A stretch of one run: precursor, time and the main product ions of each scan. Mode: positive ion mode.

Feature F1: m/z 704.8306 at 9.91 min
<mz_array>701.8145 702.1445 701.4756 702.4771 702.8094 117.0920 687.1323 99.0819 621.4205 699.1581 661.4559 175.1313 233.1713 273.1861</mz_array>
<intensity_array>100 83 82 28 18 13 8 8 8 7 7 6 6 6</intensity_array>

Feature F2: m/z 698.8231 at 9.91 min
<mz_array>696.8013 696.4653 247.8276 696.1303 267.1765 233.1773 99.0815 186.1218 244.1664 157.1211 175.1316 409.7685 117.0917 380.2479</mz_array>
<intensity_array>100 97 62 57 46 46 45 35 34 34 33 31 31 30</intensity_array>

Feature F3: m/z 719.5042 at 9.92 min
<mz_array>716.4852 716.1499 716.8140 719.5063 447.2950 306.2057 713.8316 99.0808 505.3337 101.0961 680.4577 115.0759 715.8156 302.2036</mz_array>
<intensity_array>100 93 83 58 55 55 55 48 45 44 44 41 41 40</intensity_array>

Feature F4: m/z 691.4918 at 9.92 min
<mz_array>687.8018 687.4671 688.1297 688.4632 99.0801 689.4650 281.8590 689.7153 157.1227 155.0660 687.1341 292.8726 689.2098 261.1268</mz_array>
<intensity_array>100 44 31 18 12 8 8 8 7 7 7 7 7 7</intensity_array>

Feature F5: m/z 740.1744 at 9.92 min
<mz_array>736.1699 736.5035 736.8377 740.1711 687.1381 721.1528 686.7964 738.5095 687.4698 737.1748 735.8338 721.4953 737.5129 737.8392</mz_array>
<intensity_array>100 79 48 42 25 23 23 20 20 19 14 8 8 8</intensity_array>

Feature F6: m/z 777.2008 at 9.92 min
<mz_array>721.1595 720.8234 721.4955 721.8360 722.1638 774.1860 774.4997 720.1636 273.1875 555.8543 721.9650 775.5530 383.2710 775.4974</mz_array>
<intensity_array>100 65 51 38 32 25 22 15 14 14 14 14 14 14</intensity_array>

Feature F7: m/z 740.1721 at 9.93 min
<mz_array>736.1668 736.5025 736.8395 740.1697 687.1361 737.1736 720.8276 686.8000 738.4998 737.4987 687.4702 446.2805 721.4918 737.9979</mz_array>
<intensity_array>100 92 70 54 32 21 18 17 15 14 13 13 11 11</intensity_array>

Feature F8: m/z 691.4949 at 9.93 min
<mz_array>687.8044 687.4723 688.1420 688.4769 689.0075 689.2059 371.2425 273.1947 689.9600 233.1765 186.1262 689.5151 195.7994 447.2954</mz_array>
<intensity_array>100 33 28 23 14 11 10 9 9 8 7 7 7 7</intensity_array>

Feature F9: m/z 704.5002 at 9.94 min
<mz_array>701.8110 702.1432 701.4844 702.4833 704.5007 686.8022 117.0901 233.1739 108.0854 99.0825 273.1878 467.8094 679.4605 215.1445</mz_array>
<intensity_array>100 83 74 45 38 20 19 18 14 14 13 13 13 12</intensity_array>

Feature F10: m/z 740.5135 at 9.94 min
<mz_array>740.5094 736.5024 738.7537 686.8077 687.1392 736.8379 736.1681 117.0929 738.9985 721.4955 738.5316 721.1593 233.1770 99.0807</mz_array>
<intensity_array>100 58 33 31 30 24 20 19 19 18 18 17 15 15</intensity_array>

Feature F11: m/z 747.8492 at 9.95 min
<mz_array>745.1601 745.4991 745.8361 744.4878 273.1927 746.1732 175.1391 721.1503 233.1743 721.4904 409.2742 744.8373 467.3099 706.8259</mz_array>
<intensity_array>100 71 46 45 33 33 31 29 29 29 28 27 25 22</intensity_array>

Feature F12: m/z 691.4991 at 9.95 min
<mz_array>687.8055 688.1376 687.4728 215.1507 689.4781 689.2108 175.1316 273.1882 447.2868 157.1242 688.9545 689.9805 621.4082 679.4542</mz_array>
<intensity_array>100 88 70 45 41 33 25 20 20 19 16 16 16 16</intensity_array>

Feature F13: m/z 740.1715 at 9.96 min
<mz_array>740.1689 736.1667 736.5020 736.8409 737.1688 735.8381 738.5112 721.1556 686.7996 687.4670 687.1381 736.7380 720.8218 247.8281</mz_array>
<intensity_array>100 76 69 54 31 25 23 15 15 12 12 12 11 9</intensity_array>

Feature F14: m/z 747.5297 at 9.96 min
<mz_array>745.4958 745.1582 745.8349 744.8273 721.4833 744.4904 744.5565 117.0916 721.1667 744.2363 179.1197 325.2156 87.0420 402.2579</mz_array>
<intensity_array>100 76 73 73 38 37 37 36 33 31 28 28 28 26</intensity_array>

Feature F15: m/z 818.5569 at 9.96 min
<mz_array>818.5521 814.8704 814.5478 815.2119 816.5732 799.5658 815.0438 814.2226 813.5393 815.5505 706.1462 764.1972 815.8962 815.8588</mz_array>
<intensity_array>100 46 37 34 22 22 21 21 17 17 17 16 14 13</intensity_array>

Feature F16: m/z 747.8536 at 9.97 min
<mz_array>745.5034 744.8354 745.1588 745.8315 175.1368 447.3039 744.2480 453.2937 115.0750 737.5041 305.8708 424.2643 721.8167 99.0779</mz_array>
<intensity_array>100 69 46 40 29 29 28 26 25 25 23 23 23 22</intensity_array>

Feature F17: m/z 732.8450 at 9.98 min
<mz_array>730.4946 730.1596 730.8209 706.4798 731.1542 707.1526 437.7888 729.8292 305.8730 408.2810 525.3457 583.9129 389.2548 489.3253</mz_array>
<intensity_array>100 83 54 43 36 29 28 28 27 23 23 22 21 20</intensity_array>

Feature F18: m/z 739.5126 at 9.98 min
<mz_array>735.8328 736.1680 736.5004 735.5001 739.5038 736.8355 737.5030 721.1553 117.0908 215.1449 687.1306 687.4617 736.9344 720.8390</mz_array>
<intensity_array>100 88 44 43 25 22 11 10 9 7 6 6 4 4</intensity_array>

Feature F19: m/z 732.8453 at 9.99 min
<mz_array>730.4870 730.1589 706.8159 706.4877 313.2033 99.0776 731.1644 730.8239 101.0963 223.8103 281.1817 729.4907 186.1228 665.4277</mz_array>
<intensity_array>100 78 71 70 28 23 23 22 21 21 21 21 20 19</intensity_array>

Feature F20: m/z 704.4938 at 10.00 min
<mz_array>704.4913 702.1493 305.8712 175.1368 701.8196 702.4912 701.4651 351.2223 389.2498 267.1732 117.0894 621.4201 186.1246 87.0443</mz_array>
<intensity_array>100 89 75 67 59 57 56 51 50 44 43 40 38 36</intensity_array>

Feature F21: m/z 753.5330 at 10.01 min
<mz_array>750.1799 750.5041 750.8370 751.1760 749.8242 706.1481 706.8113 735.4876 751.5208 685.4412 389.2518 302.1985 445.2728 706.4670</mz_array>
<intensity_array>100 77 37 30 28 17 16 15 14 14 12 12 10 10</intensity_array>

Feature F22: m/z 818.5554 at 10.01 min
<mz_array>818.5540 816.9119 814.5479 814.8807 815.5444 769.5240 769.8656 706.4715 799.1887 798.8881 305.8672 814.2146 233.1726 353.2605</mz_array>
<intensity_array>100 23 21 20 16 16 13 13 13 13 12 12 11 10</intensity_array>

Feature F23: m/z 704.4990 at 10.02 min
<mz_array>701.4806 704.4987 701.8212 702.1483 331.2103 389.2629 267.1769 447.2898 679.4598 186.1256 496.8340 448.3109 702.4905 191.1322</mz_array>
<intensity_array>100 71 46 36 33 32 29 27 26 26 25 23 22 21</intensity_array>

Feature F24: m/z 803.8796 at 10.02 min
<mz_array>803.8831 799.8785 800.5416 799.5564 800.2109 802.2187 706.4899 801.5880 750.8525 750.1701 800.0656 243.1630 784.2100 772.6159</mz_array>
<intensity_array>100 61 26 25 25 16 13 12 11 10 10 9 9 9</intensity_array>

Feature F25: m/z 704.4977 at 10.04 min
<mz_array>704.4995 701.4856 701.8190 438.2903 564.3867 702.1362 702.5074 702.8101 389.2487 215.1503 700.9665 700.5001 175.1299 445.2770</mz_array>
<intensity_array>100 74 69 38 37 36 35 34 33 32 32 31 30 30</intensity_array>

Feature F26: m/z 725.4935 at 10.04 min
<mz_array>685.4363 686.4404 721.8309 721.4911 725.4926 722.1651 687.4388 495.2705 607.3995 663.4582 706.4820 551.3326 706.1584 439.2024</mz_array>
<intensity_array>100 43 24 17 12 11 9 8 6 6 6 5 5 4</intensity_array>

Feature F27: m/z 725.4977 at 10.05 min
<mz_array>685.4366 686.4404 725.4914 721.4940 721.8301 722.1599 663.4570 687.4460 664.4493 495.2703 439.2060 551.3289 383.1391 607.3928</mz_array>
<intensity_array>100 42 23 22 15 15 11 10 5 5 5 4 4 3</intensity_array>

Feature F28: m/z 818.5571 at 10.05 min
<mz_array>818.5525 814.5453 816.5817 685.4494 814.8763 175.1328 814.2112 815.5490 576.4006 99.0832 814.5963 815.0683 755.8510 769.8680</mz_array>
<intensity_array>100 18 10 7 7 6 6 6 6 6 5 5 5 5</intensity_array>

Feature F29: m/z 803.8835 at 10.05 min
<mz_array>803.8771 799.8738 800.2084 799.5449 784.8527 800.0505 802.2222 191.1441 745.8288 101.0962 800.5577 554.8735 801.8854 166.1261</mz_array>
<intensity_array>100 16 10 9 7 7 7 7 6 6 6 6 5 5</intensity_array>

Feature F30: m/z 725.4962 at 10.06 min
<mz_array>685.4355 686.4399 721.8264 725.4957 721.4954 722.1643 687.4402 663.4515 664.4623 706.4809 721.1554 607.3839 495.2686 722.5064</mz_array>
<intensity_array>100 47 37 29 20 14 13 10 9 6 5 4 4 4</intensity_array>
